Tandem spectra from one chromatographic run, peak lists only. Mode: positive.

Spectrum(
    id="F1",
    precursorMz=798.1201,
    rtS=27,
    peak_list={160.076: 999, 161.081: 142, 177.103: 246, 178.100: 22, 622.028: 142, 623.031: 50}
)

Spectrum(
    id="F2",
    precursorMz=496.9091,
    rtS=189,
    peak_list={84.081: 64, 110.070: 76, 120.080: 52, 361.996: 58, 437.233: 190, 495.240: 999}
)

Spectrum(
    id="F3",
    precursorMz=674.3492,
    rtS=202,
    peak_list={70.067: 73, 110.071: 99, 186.087: 185, 229.154: 999, 230.157: 109, 324.129: 83, 330.200: 115, 594.301: 73, 622.297: 85, 623.290: 59}
)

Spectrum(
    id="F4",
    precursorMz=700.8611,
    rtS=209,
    peak_list={136.075: 215, 157.100: 70, 183.149: 214, 211.146: 66, 229.155: 999, 230.158: 118, 249.160: 208, 277.155: 91, 282.179: 67, 316.186: 98}
)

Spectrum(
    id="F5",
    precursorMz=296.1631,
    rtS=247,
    peak_list={110.063: 313, 124.075: 999, 125.085: 208, 136.077: 348, 164.072: 449, 211.123: 496, 212.131: 196, 225.139: 316, 270.140: 333, 285.160: 791}
)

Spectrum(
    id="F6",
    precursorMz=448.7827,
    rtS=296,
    peak_list={133.102: 83, 135.115: 64, 159.117: 64, 337.252: 64, 355.261: 224, 410.259: 80, 429.231: 271, 430.235: 63, 446.281: 92, 447.243: 999}
)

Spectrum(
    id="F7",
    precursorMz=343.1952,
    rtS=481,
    peak_list={105.000: 45, 128.986: 31, 165.024: 28, 193.051: 36, 201.044: 47, 211.067: 43, 223.062: 43, 241.081: 31, 263.099: 36, 343.195: 999}
)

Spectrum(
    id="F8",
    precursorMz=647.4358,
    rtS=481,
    peak_list={343.195: 999, 344.198: 212, 345.198: 27, 361.206: 427, 362.207: 86}
)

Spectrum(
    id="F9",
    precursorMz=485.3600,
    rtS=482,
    peak_list={321.277: 172, 343.192: 53, 485.361: 999}
)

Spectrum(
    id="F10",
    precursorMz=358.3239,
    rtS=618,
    peak_list={115.965: 43, 161.092: 69, 203.143: 93, 205.158: 52, 219.175: 999, 220.178: 161, 259.204: 60, 273.224: 116, 343.298: 39, 344.307: 50}
)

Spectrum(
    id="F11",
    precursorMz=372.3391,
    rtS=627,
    peak_list={175.112: 66, 217.158: 200, 218.164: 40, 232.183: 49, 233.189: 999, 234.191: 134}
)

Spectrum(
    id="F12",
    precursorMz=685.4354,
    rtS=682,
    peak_list={190.902: 24, 685.436: 999}
)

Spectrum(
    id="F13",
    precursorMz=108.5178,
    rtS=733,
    peak_list={57.937: 584, 72.938: 140, 88.005: 384, 90.947: 158, 97.009: 999, 99.948: 345, 100.943: 139, 101.949: 507, 102.955: 301, 106.015: 863}
)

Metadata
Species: Mus musculus
Acquired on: impact
Method: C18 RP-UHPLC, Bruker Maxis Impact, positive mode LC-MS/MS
